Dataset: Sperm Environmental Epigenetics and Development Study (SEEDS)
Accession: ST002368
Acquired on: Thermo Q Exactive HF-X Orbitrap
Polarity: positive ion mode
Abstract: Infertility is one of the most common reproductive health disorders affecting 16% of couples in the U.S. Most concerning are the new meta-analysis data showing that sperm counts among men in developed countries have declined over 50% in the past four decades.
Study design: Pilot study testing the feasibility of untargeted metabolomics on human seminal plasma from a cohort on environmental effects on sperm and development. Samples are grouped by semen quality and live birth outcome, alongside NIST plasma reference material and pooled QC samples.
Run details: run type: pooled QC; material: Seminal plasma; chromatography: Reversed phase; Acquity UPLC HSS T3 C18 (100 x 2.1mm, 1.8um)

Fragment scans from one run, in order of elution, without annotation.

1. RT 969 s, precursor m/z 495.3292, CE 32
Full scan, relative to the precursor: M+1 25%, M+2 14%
mz_array: [55.0333,104.1070,184.0719,188.8621,215.8816,228.9435,297.7979,302.8138,315.8081,354.3076,437.2063,453.8978,467.8943,495.3315]
intensity_array: [0.018,0.023,0.026,0.012,0.014,0.026,0.020,0.016,0.015,0.047,0.136,0.056,0.020,1.000]

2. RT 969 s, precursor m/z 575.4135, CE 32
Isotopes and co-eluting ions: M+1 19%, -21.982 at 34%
mz_array: [63.9308,184.0757,285.0545,575.4158]
intensity_array: [0.037,0.018,0.017,1.000]

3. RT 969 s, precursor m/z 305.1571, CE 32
mz_array: [51.9403,67.9350,68.9428,84.9373,102.9482,184.8642,185.8706,201.8665,202.8734,203.8796,216.8892,217.8616,218.8681,219.8750,220.8838,221.8859,230.8674,232.8849,234.9005,236.8787,242.9042,272.9538,290.9613,305.1591]
intensity_array: [0.057,0.082,0.019,0.036,0.028,0.023,0.018,0.105,0.254,0.074,0.039,0.030,0.325,0.119,0.415,0.049,0.020,0.025,0.073,0.025,0.052,0.021,0.109,1.000]

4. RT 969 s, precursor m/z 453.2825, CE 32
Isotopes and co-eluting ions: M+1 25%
mz_array: [52.0753,79.8904,95.0865,97.0250,109.0991,155.0125,181.9494,182.9505,184.0741,280.2990,281.3026,299.3136,302.8132,313.2776,421.1758,421.2953,435.3076,453.2860]
intensity_array: [0.014,0.012,0.013,0.013,0.013,0.019,0.014,0.111,0.014,0.025,0.134,0.066,0.016,0.031,0.026,0.014,0.043,1.000]

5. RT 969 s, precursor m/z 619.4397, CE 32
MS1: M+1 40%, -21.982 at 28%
mz_array: [54.1075,80.9475,619.4360]
intensity_array: [0.028,0.039,1.000]

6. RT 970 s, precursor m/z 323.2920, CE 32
mz_array: [72.9372,84.9381,90.9487,95.8577,102.9483,131.9509,144.9967,173.8719,190.8738,191.8795,206.8694,207.8733,208.8842,209.8851,218.8715,220.8834,222.9007,224.8796,226.8958,234.8601,236.8780,252.8739,280.7211,290.9270,302.8164,308.9358,309.1525,309.9343]
intensity_array: [0.260,0.203,0.072,0.057,0.120,0.081,0.093,0.059,0.416,0.124,0.209,0.078,1.000,0.131,0.213,0.178,0.093,0.175,0.081,0.111,0.092,0.082,0.060,0.193,0.069,0.725,0.113,0.079]

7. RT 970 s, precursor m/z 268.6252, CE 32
mz_array: [57.0701,69.0694,71.0858,81.0692,83.0852,86.1154,93.0705,95.0856,97.1012,109.1012,119.0854,121.1008,136.0434,200.8964,213.1651,254.0933,255.0883]
intensity_array: [0.384,0.379,0.383,0.454,0.605,0.417,0.562,1.000,0.651,0.560,0.329,0.380,0.346,0.538,0.392,0.631,0.342]

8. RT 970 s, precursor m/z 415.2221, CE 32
mz_array: [176.9935,295.1942,313.2052,327.2274,331.2152,369.2310,397.3157,415.2252]
intensity_array: [0.149,0.529,0.945,0.061,0.114,0.159,0.045,1.000]

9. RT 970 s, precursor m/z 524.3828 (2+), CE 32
mz_array: [81.0700,83.0856,85.1012,95.0856,97.1013,109.1013,123.1166,184.0735,239.2370,240.1293,241.0220,311.1673,312.1692,313.1710,313.2737,314.1696,314.2785,329.1776,359.2443,359.7440,385.2019,387.2044,403.2147,404.2144,405.2146,406.2144,461.2416,479.2508]
intensity_array: [0.203,0.189,0.239,0.386,0.111,0.283,0.122,0.122,0.436,0.215,0.222,0.239,0.113,0.120,1.000,0.142,0.233,0.108,0.402,0.134,0.143,0.332,0.210,0.112,0.562,0.223,0.256,0.350]

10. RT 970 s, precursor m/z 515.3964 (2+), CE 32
mz_array: [112.0283,131.0017,223.0487,231.1431,295.1943,313.2050,350.2577,350.7593,387.2421]
intensity_array: [0.108,0.080,0.064,0.189,0.118,0.055,1.000,0.325,0.075]

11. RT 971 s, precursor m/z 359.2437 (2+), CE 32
mz_array: [57.0702,67.0543,69.0700,71.0857,81.0701,83.0856,85.1013,95.0856,97.1013,109.1011,123.1165,148.9744,166.9855,173.0096,208.9956,209.0840,239.2364,240.1285,241.0220,313.1686,313.2730,314.1713,387.2044,404.2163,405.2152,406.2155,461.2418,479.2489]
intensity_array: [0.707,0.177,0.176,0.634,0.300,0.221,0.440,0.571,0.166,0.348,0.152,0.167,0.204,0.148,0.262,0.176,0.228,0.145,0.470,0.154,0.539,0.170,0.346,0.198,1.000,0.299,0.395,0.229]

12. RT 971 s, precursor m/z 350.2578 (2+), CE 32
mz_array: [57.0702,67.0543,69.0698,71.0856,81.0701,83.0857,85.1012,95.0857,109.1010,112.0282,131.0017,149.0123,194.1253,223.0488,231.1431,231.6446,295.1943,296.1974,313.2029,313.2751,314.2098,350.2579,369.2284,387.2414,388.2480]
intensity_array: [0.145,0.022,0.023,0.122,0.041,0.034,0.082,0.072,0.044,0.317,0.279,0.057,0.029,0.177,0.526,0.098,0.301,0.034,0.221,0.043,0.023,1.000,0.025,0.185,0.033]

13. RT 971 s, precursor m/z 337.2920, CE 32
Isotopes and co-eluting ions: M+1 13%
mz_array: [63.0420,81.0526,99.0629,218.8684,263.2558,319.2809,337.2925]
intensity_array: [0.013,0.017,0.090,0.006,0.013,0.016,1.000]

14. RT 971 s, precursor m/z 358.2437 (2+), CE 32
mz_array: [57.0702,67.0544,71.0856,81.0700,83.0855,85.1012,95.0855,97.1016,109.1015,123.1170,146.9746,163.9873,164.9847,221.0100,238.0249,239.0212,239.2379,309.1527,310.1697,311.1677,313.2728,328.1785,329.1779,385.2020,402.2183,403.2140,404.2179,459.2413]
intensity_array: [0.544,0.123,0.431,0.207,0.173,0.286,0.394,0.101,0.217,0.121,0.165,0.115,0.426,0.125,0.158,0.159,0.143,0.135,0.297,0.391,0.302,0.161,0.364,0.186,0.398,1.000,0.142,0.223]

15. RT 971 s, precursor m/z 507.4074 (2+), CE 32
mz_array: [71.0857,81.0700,85.1014,95.0854,99.0553,104.0392,109.1008,207.0713,223.1542,223.6547,239.2360,279.2158,297.2259,313.2746,315.2365,342.2688,342.7701,371.2643,372.2660,427.2924,445.3038]
intensity_array: [0.089,0.044,0.064,0.088,0.061,0.088,0.065,0.196,0.316,0.061,0.041,0.044,0.053,0.099,0.044,1.000,0.359,0.669,0.133,0.040,0.045]

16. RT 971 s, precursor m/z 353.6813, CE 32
mz_array: [82.9458,121.1531,287.3091]
intensity_array: [0.978,0.975,1.000]

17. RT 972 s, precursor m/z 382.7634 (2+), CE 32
mz_array: [86.0963,125.0000,168.1384,184.0734,194.1530,237.1594,247.6336,255.1709,269.1851,366.7508]
intensity_array: [0.093,0.060,0.085,1.000,0.052,0.314,0.045,0.048,0.046,0.085]

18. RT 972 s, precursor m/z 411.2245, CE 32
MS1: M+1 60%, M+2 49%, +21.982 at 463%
mz_array: [80.9479]
intensity_array: [1.000]

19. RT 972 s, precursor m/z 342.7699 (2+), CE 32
mz_array: [57.0702,67.0539,69.0697,71.0858,81.0698,83.0854,85.1010,95.0856,104.0395,109.1015,123.1160,133.0335,207.0723,223.1546,223.6538,239.2354,240.2375,279.2163,307.1340,309.1508,310.1686,311.1672,328.1781,329.1773,342.7702,371.2638,372.2664,373.2615]
intensity_array: [0.701,0.144,0.136,0.489,0.249,0.232,0.414,0.468,0.183,0.310,0.120,0.135,0.300,0.474,0.171,0.134,0.133,0.138,0.168,0.210,0.248,0.511,0.208,0.751,0.178,1.000,0.324,0.158]

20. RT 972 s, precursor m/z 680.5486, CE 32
mz_array: [86.0965,125.0000,184.0736,350.2573]
intensity_array: [0.086,0.057,1.000,0.065]

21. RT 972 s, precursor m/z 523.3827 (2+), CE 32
mz_array: [81.0697,83.0853,85.1010,95.0861,109.1014,123.1168,146.9744,164.9841,238.0227,239.1292,239.2365,309.1569,310.1705,311.1674,313.2739,314.2761,329.1780,357.7436,358.2440,384.2094,385.2032,402.2149,403.2152,404.2137,458.2433,459.2379,477.2535,697.4786]
intensity_array: [0.120,0.107,0.149,0.314,0.222,0.109,0.147,0.137,0.096,0.093,0.415,0.120,0.248,0.624,1.000,0.141,0.248,0.267,0.129,0.091,0.324,0.263,0.591,0.090,0.098,0.162,0.176,0.079]

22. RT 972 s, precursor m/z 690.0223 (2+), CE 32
mz_array: [95.0853,109.1014,123.1175,184.0740,208.9962,239.2359,240.1291,241.0219,313.2743,314.1674,314.2777,359.2448,359.7463,360.2440,387.2047,388.2032,389.2072,405.2153,406.2153,407.2067,461.2445,462.2462,479.2476,480.2653,481.2474,625.4305,717.4772,718.4694]
intensity_array: [0.257,0.141,0.132,0.170,0.088,0.406,0.151,0.140,0.932,0.086,0.175,1.000,0.447,0.217,0.289,0.099,0.076,0.491,0.174,0.078,0.224,0.074,0.291,0.084,0.098,0.079,0.095,0.084]

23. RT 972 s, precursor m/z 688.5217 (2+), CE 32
mz_array: [95.0853,97.1015,109.1014,123.1175,146.9762,164.9846,184.0739,239.2366,311.1674,313.2737,314.2768,329.1777,331.2840,347.1913,357.7465,358.2437,358.7481,385.2024,402.2193,403.2136,459.2314,477.2545,505.3453,623.4276,629.3436,641.4463,697.4712,715.4784]
intensity_array: [0.198,0.057,0.136,0.073,0.093,0.100,0.111,0.333,0.231,1.000,0.104,0.361,0.066,0.066,0.242,0.328,0.098,0.285,0.098,0.483,0.111,0.155,0.146,0.114,0.146,0.080,0.196,0.054]

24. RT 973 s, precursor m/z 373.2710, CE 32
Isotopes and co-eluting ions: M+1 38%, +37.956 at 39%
mz_array: [373.0468,373.2714,373.4434]
intensity_array: [0.007,1.000,0.006]

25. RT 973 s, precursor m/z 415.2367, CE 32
mz_array: [176.9924,295.1942,313.2049,327.2236,331.2159,369.2310]
intensity_array: [0.155,0.537,1.000,0.058,0.132,0.168]

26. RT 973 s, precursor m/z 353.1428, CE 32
mz_array: [100.8265,156.6549]
intensity_array: [1.000,0.867]

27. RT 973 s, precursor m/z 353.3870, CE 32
mz_array: [54.8724,61.3819,80.5816,175.6750,302.7781]
intensity_array: [0.906,0.728,0.778,1.000,0.941]

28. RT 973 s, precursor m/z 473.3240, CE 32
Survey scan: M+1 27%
mz_array: [57.0704,228.8892,473.3265]
intensity_array: [0.020,0.010,1.000]

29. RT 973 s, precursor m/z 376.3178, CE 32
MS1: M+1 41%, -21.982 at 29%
mz_array: [94.0739,94.0857,152.9275,190.7864,277.0528,302.8083,310.1589,312.1732,330.1788,348.4128,376.3199]
intensity_array: [0.008,0.009,0.008,0.009,0.008,0.011,0.008,0.013,0.045,0.012,1.000]

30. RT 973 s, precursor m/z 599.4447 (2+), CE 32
mz_array: [86.0968,184.0733,255.0068,256.0034,264.2705,273.7969,291.8037,302.7977,303.8058,307.7997,313.2751,331.8043,380.7376,405.8784,423.8856,424.7978,425.2997,425.8002,433.8074,434.3055,434.8088,435.9223,436.9217,439.9156,453.9286,512.8477,538.8685,556.8820]
intensity_array: [0.094,0.740,0.089,0.320,0.303,0.098,0.176,0.081,0.123,0.135,0.091,0.081,0.101,0.221,0.138,0.320,1.000,0.400,0.385,0.726,0.248,0.215,0.079,0.311,0.292,0.077,0.105,0.096]

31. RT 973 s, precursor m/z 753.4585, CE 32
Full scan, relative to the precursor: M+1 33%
mz_array: [86.0973,184.0736,184.9510,264.2686,313.2731,397.9155,423.1782]
intensity_array: [0.190,1.000,0.826,0.159,0.200,0.121,0.242]

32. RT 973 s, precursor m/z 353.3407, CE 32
mz_array: [353.2661]
intensity_array: [1.000]

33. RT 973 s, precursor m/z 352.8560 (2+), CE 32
mz_array: [50.1906,81.2498,83.4457]
intensity_array: [1.000,0.899,0.856]

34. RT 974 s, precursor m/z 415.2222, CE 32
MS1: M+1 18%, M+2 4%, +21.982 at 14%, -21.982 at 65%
mz_array: [176.9927,295.1940,313.2048,327.2181,331.2162,369.2309,371.2891,415.2168]
intensity_array: [0.153,0.190,0.315,0.013,0.048,0.050,0.014,1.000]

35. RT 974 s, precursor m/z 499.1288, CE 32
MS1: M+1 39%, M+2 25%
mz_array: [60.0447,104.1077,163.8629,184.0742,300.2888,499.1280]
intensity_array: [0.023,0.008,0.006,0.010,0.008,1.000]

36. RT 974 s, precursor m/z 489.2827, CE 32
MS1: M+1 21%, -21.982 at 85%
mz_array: [146.9814,183.0267,184.0728,232.0601,240.9838,399.2906,427.2957,443.2856,445.2907,471.2836]
intensity_array: [0.368,0.857,0.344,0.272,0.276,0.327,1.000,0.464,0.465,0.933]

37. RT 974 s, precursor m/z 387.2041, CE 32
mz_array: [80.9480,131.0017,173.0106,174.9913,185.0087,187.0255,189.0047,203.0228,209.0848,285.0118,355.0687]
intensity_array: [0.590,0.466,0.812,0.732,0.399,0.576,1.000,0.667,0.892,0.414,0.606]

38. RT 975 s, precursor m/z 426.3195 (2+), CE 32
mz_array: [70.9073,81.0704,86.0969,86.6553,104.1075,113.9400,120.5190,129.5253,162.9467,180.9574,184.0730,187.9490,198.6937,198.9704,234.6361,240.0322,243.6379,256.0070,264.2687,264.3260,265.2751,294.2013,307.2050,366.2040,417.3134,417.8221,426.3227,515.3764]
intensity_array: [0.020,0.020,0.079,0.022,0.032,0.017,0.026,0.044,0.097,0.113,0.218,0.039,0.018,0.072,0.033,0.046,0.025,0.051,0.221,0.025,0.033,0.025,0.026,0.037,0.268,0.085,1.000,0.021]

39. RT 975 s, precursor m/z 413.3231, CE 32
mz_array: [82.9452,91.0542,171.0050,174.9691,184.0730,189.0154,202.1365,301.1400,349.2838,404.3064]
intensity_array: [0.139,0.147,0.188,0.081,0.115,0.202,0.108,1.000,0.117,0.113]

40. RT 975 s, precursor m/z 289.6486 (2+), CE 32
mz_array: [57.0702,71.0856,72.3187,81.0696,83.0854,85.1007,86.0962,88.0755,95.0854,104.1070,106.0862,107.0894,109.1011,149.5490,156.0197,156.5176,184.0741,232.1076,237.9944,240.0996,252.9558,256.0030,271.2821,280.6457,289.6492,312.0316,330.0339,357.2141]
intensity_array: [0.493,0.365,0.107,0.201,0.107,0.234,0.133,0.299,0.234,0.241,0.694,0.251,0.118,0.295,0.116,0.298,0.180,0.136,0.298,0.238,0.204,1.000,0.172,0.186,0.297,0.506,0.288,0.106]

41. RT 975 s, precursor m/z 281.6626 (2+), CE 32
mz_array: [56.9649,57.0701,71.0856,86.0965,95.0848,104.1073,112.9912,120.5192,129.5245,131.0020,138.5300,148.5324,149.0342,157.5376,158.0391,164.5455,184.0736,210.9679,240.0995,250.1768,272.6570,273.1588,281.6628,290.6655,296.0564,299.0610,323.2269,341.2353]
intensity_array: [0.066,0.075,0.061,0.083,0.049,0.236,0.152,0.129,0.292,0.061,0.075,1.000,0.068,0.781,0.061,0.171,0.333,0.054,0.116,0.168,0.248,0.055,0.702,0.055,0.064,0.053,0.074,0.091]

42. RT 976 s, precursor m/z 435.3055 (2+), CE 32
mz_array: [86.0966,124.9999,184.0737,256.0040,264.2690,265.2720,271.9824,313.2731,425.8021,426.3022,426.8001]
intensity_array: [0.115,0.042,1.000,0.111,0.255,0.054,0.041,0.045,0.329,0.156,0.163]

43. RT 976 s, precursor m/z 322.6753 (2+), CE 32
mz_array: [57.0702,71.0856,81.0699,83.0859,85.1013,95.0856,97.1012,104.1072,109.1014,185.5322,190.8728,206.8674,208.8835,240.0999,256.0245,258.0037,267.2682,272.9930,290.6487,291.1489,296.1239,299.6556,308.9362,312.0160,314.0299,315.0303,330.0257,332.0413]
intensity_array: [0.288,0.274,0.156,0.108,0.199,0.232,0.105,0.135,0.136,0.164,0.154,0.094,0.309,0.563,0.527,0.174,0.110,0.093,0.215,0.140,0.094,0.105,0.365,0.121,1.000,0.176,0.098,0.250]

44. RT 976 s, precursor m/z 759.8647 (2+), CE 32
mz_array: [184.0736,185.0777,291.8044,303.8087,307.8055,308.8095,377.8807,397.9042,405.8744,423.8862,435.9212,437.9184,439.9157,440.9203,453.9264,538.8694,556.8800,584.9075,596.8977,597.9045,598.8906,599.8911,600.8962,612.9024,757.8663,759.8746,920.8324,921.8322]
intensity_array: [0.506,0.050,0.053,0.049,0.054,0.042,0.044,0.051,0.110,0.050,0.102,0.067,0.283,0.061,0.101,0.049,0.042,0.082,0.183,0.085,1.000,0.316,0.080,0.060,0.192,0.046,0.110,0.050]

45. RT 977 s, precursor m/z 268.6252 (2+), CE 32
mz_array: [57.0704,60.6379,67.0544,69.0701,71.0857,81.0699,83.0861,84.6109,85.1015,95.0858,97.1018,108.9594,109.1017,113.9474,170.9149,195.9473,199.8962,200.8972,211.9615,212.9602,213.9562,222.9545,226.9403,240.9605,493.1985]
intensity_array: [0.303,0.059,0.063,0.069,0.211,0.162,0.118,0.062,0.129,0.224,0.127,0.157,0.163,0.068,0.179,0.337,0.096,0.127,0.204,0.192,1.000,0.144,0.289,0.072,0.096]

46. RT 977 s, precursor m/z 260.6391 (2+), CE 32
mz_array: [65.2792,67.9349,84.9380,102.9480,136.9314,154.9420,168.9262,172.9528,185.9287,192.9583,201.8662,202.8725,203.8840,203.9373,210.9686,213.9592,216.0411,217.0423,218.8704,219.8767,220.8816,228.9398,228.9854,246.0533,247.0508,459.2226,477.2321,478.2347]
intensity_array: [0.144,0.111,0.114,0.101,0.486,0.328,0.139,0.128,0.139,0.183,0.230,0.150,0.126,0.098,0.279,0.260,0.316,0.147,0.127,0.513,0.309,0.182,0.107,0.318,0.314,0.231,1.000,0.129]

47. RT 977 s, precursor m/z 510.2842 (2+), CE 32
mz_array: [71.0854,72.0807,95.0852,213.9517,215.9569,216.9546,228.9417,253.9743,268.8900,269.9764,270.9838,271.9828,272.9802,306.9045,310.3115,341.3051,342.3077,362.9357,464.3144,478.2256,482.3213,536.2386,537.2422,538.2442,539.2439,616.1973,630.1937,896.4727]
intensity_array: [0.077,0.081,0.067,0.259,0.374,0.152,0.060,0.053,0.056,0.201,0.052,1.000,0.180,0.131,0.061,0.958,0.209,0.116,0.110,0.056,0.082,0.101,0.088,0.581,0.232,0.051,0.055,0.094]

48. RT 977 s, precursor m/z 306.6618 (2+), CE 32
mz_array: [57.0702,71.0857,73.0646,81.0699,85.1012,95.0853,104.1070,109.1016,120.9952,202.8709,203.8751,204.8745,218.8661,219.8699,220.8831,221.8838,222.8838,226.9396,240.0978,256.0178,258.9988,290.1507,291.9619,309.9735,312.0280,314.0305,315.0277,330.0383]
intensity_array: [0.483,0.522,0.343,0.327,0.257,0.514,0.321,0.242,0.275,0.803,0.766,0.367,0.512,0.796,0.947,1.000,0.386,0.221,0.719,0.418,0.236,0.244,0.498,0.520,0.219,0.547,0.356,0.226]

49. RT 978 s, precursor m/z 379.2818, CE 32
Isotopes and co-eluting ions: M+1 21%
mz_array: [302.7652,379.2818]
intensity_array: [0.008,1.000]

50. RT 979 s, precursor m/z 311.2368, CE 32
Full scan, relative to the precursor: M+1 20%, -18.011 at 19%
mz_array: [81.0698,95.0855,121.1015,131.0861,145.1012,157.1019,159.0806,159.1191,169.1006,171.1157,173.1319,181.1006,183.1166,185.1324,195.1175,197.1329,199.1121,199.1481,209.1324,211.1483,213.1636,223.1480,227.1813,237.1635,251.1794,267.2111,269.2261,293.2263]
intensity_array: [0.079,0.113,0.081,0.101,0.072,0.080,0.109,0.085,0.075,0.125,0.070,0.086,0.090,0.099,0.071,0.090,0.068,0.072,0.122,0.103,0.089,0.112,0.097,0.099,0.082,0.171,0.081,1.000]

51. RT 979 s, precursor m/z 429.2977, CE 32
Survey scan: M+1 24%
mz_array: [65.8833,71.0868,184.0746,359.0320,403.0121,429.3003]
intensity_array: [0.012,0.012,0.026,0.016,0.013,1.000]
